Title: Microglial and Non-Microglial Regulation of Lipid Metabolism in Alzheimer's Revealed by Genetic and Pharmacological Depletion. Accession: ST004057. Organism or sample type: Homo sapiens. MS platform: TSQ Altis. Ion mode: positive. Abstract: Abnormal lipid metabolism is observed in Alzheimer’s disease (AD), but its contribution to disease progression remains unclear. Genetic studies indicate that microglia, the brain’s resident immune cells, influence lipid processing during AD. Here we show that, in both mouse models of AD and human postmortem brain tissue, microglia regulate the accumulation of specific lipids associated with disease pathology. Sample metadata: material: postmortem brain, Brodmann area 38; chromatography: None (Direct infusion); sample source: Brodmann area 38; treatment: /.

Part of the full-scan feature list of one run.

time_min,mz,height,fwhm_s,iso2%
6.36,701.9,3.6e5,14,-
6.36,743.8,3.1e5,6,-
6.36,659.6,2.9e5,35,-
6.36,806.1,2.8e5,11,-
6.36,746.1,2.8e5,8,-
6.37,719.5,4.0e5,18,-
6.37,700.5,3.9e5,33,-
6.37,673.8,3.3e5,23,-
6.37,727.7,2.9e5,32,-
6.37,866.7,2.6e5,41,-
6.39,664.4,3.6e5,22,-
6.39,993.5,2.5e5,44,-
6.40,708.8,5.4e5,8,-
6.40,909.6,4.7e5,6,-
6.40,692.8,3.2e5,6,-
6.40,646.7,3.2e5,36,-
6.40,638.9,3.1e5,4,-
6.40,637.6,3.1e5,6,-
6.40,627.6,2.9e5,5,-
6.40,859.0,2.6e5,6,-
6.40,716.5,2.5e5,20,-
6.41,683.5,7.9e5,6,-
6.41,661.8,3.7e5,32,-
6.41,630.2,3.5e5,12,-
6.41,729.9,2.7e5,6,-
6.41,890.5,2.5e5,27,-
6.43,625.5,5.1e5,15,-
6.43,911.9,4.0e5,10,-
6.43,622.5,3.1e5,10,-
6.43,648.1,3.0e5,29,-
6.43,720.2,2.6e5,24,-
6.43,722.1,2.5e5,6,-
6.44,605.4,4.9e5,40,-
6.44,662.3,3.5e5,13,-
6.44,684.9,3.1e5,24,-
6.44,714.8,2.6e5,24,-
6.44,928.4,2.4e5,27,-
6.45,621.2,4.4e5,18,-
6.45,616.6,3.7e5,18,-
6.45,718.5,3.5e5,27,-
6.45,636.1,3.5e5,6,-
6.45,745.5,2.9e5,33,-
6.45,731.2,2.7e5,10,-
6.47,714.5,3.6e5,14,-
6.47,660.1,3.5e5,8,-
6.47,728.4,3.3e5,15,-
6.47,676.7,3.2e5,31,-
6.48,674.2,8.1e5,6,-
6.48,651.8,6.0e5,10,-
6.48,629.5,4.0e5,13,-
6.48,686.1,3.9e5,35,-
6.48,640.1,3.6e5,10,-
6.48,689.6,3.0e5,7,-
6.48,705.0,2.8e5,23,-
6.48,618.0,2.7e5,10,-
6.49,846.5,3.8e5,10,-
6.49,670.9,3.6e5,18,-
6.49,677.7,2.8e5,18,-
6.49,750.9,2.8e5,7,-
6.49,973.6,2.5e5,31,-
6.51,733.5,6.9e5,14,-
6.51,732.6,5.4e5,26,-
6.51,625.9,4.4e5,2,-
6.51,698.6,3.7e5,20,-
6.51,603.1,3.5e5,32,-
6.51,831.3,3.1e5,6,-
6.51,994.3,2.5e5,26,-
6.52,635.8,3.8e5,12,-
6.52,633.6,3.5e5,17,-
6.52,619.0,2.6e5,8,-
6.53,869.0,4.2e5,6,-
6.53,715.8,3.1e5,10,-
6.53,632.8,3.0e5,6,-
6.55,659.7,3.8e5,16,-
6.55,974.6,3.0e5,23,-
6.55,678.2,2.5e5,10,-
6.56,822.7,6.3e5,13,-
6.56,675.5,4.1e5,29,-
6.56,612.4,3.3e5,41,-
6.56,914.1,3.2e5,15,-
6.56,632.1,3.1e5,23,-
6.57,722.2,4.6e5,11,-
6.57,623.7,3.5e5,5,-
6.59,638.5,5.5e5,33,-
6.59,902.8,3.6e5,39,-
6.59,691.1,3.4e5,23,-
6.59,614.5,3.4e5,9,-
6.59,728.5,3.3e5,22,-
6.59,617.5,3.0e5,30,-
6.60,730.7,4.2e5,13,-
6.60,826.1,3.6e5,14,-
6.60,610.5,3.1e5,26,-
6.60,847.8,2.8e5,6,-
6.61,828.6,6.1e5,5,-
6.61,662.6,5.6e5,4,-
6.61,663.5,3.9e5,66,-
6.63,710.7,4.3e5,6,-
6.63,857.7,3.2e5,79,-
6.63,622.4,3.0e5,12,-
6.64,621.4,3.4e5,9,-
6.64,984.6,3.2e5,8,-
6.64,715.9,3.0e5,8,-
6.64,841.0,2.8e5,18,-
6.64,726.1,2.6e5,6,-
6.64,984.0,2.5e5,26,-
6.65,675.2,4.2e5,6,-
6.65,810.3,2.9e5,8,-
6.67,747.4,6.2e5,17,-
6.67,645.9,3.1e5,18,-
6.67,620.1,2.5e5,35,-
6.68,606.1,5.3e5,12,-
6.68,927.8,2.9e5,33,-
6.68,629.0,2.9e5,9,-
6.68,693.0,2.6e5,3,-
6.69,627.6,3.7e5,6,-
6.69,628.4,3.6e5,4,-
6.69,665.3,3.4e5,10,-
6.71,662.2,3.4e5,11,-
6.71,610.5,3.1e5,11,-
6.71,909.3,2.5e5,14,-
6.71,658.7,2.4e5,35,-
6.71,702.1,2.4e5,12,-
6.72,613.8,2.5e5,12,-
6.73,675.6,3.6e5,5,-
6.73,661.3,3.4e5,6,-
6.75,625.6,5.9e5,4,-
6.75,626.4,4.5e5,13,-
6.75,829.7,4.3e5,25,-
6.76,660.9,3.7e5,32,-
6.76,847.4,2.6e5,10,-
6.76,750.1,2.5e5,6,-
6.77,664.1,2.7e5,7,-
6.77,904.0,2.5e5,6,-
6.79,729.8,3.5e5,16,-
6.80,951.8,4.6e5,7,-
6.80,916.0,2.8e5,10,-
6.80,618.5,2.5e5,8,-
6.81,655.2,3.6e5,36,-
6.81,659.1,3.0e5,7,-
6.83,874.9,2.6e5,21,-
6.83,838.5,2.6e5,16,-
6.83,717.5,2.5e5,5,-
6.84,709.2,3.9e5,6,-
6.85,692.1,3.6e5,10,-
6.85,692.8,3.2e5,6,-
6.85,853.8,2.9e5,6,-
6.85,603.1,2.6e5,10,-
6.85,622.0,2.5e5,6,-
6.87,660.4,3.4e5,22,-
6.87,829.1,2.6e5,7,-
6.88,778.5,5.3e5,11,-
6.89,779.5,8.2e5,8,-
6.89,714.0,4.8e5,6,-
6.89,752.0,3.9e5,4,-
6.89,631.8,3.7e5,7,-
6.89,608.5,3.2e5,6,-
6.89,880.9,2.6e5,7,-
6.91,704.0,2.8e5,9,-
6.93,722.2,4.2e5,5,-
6.95,666.1,2.8e5,9,-
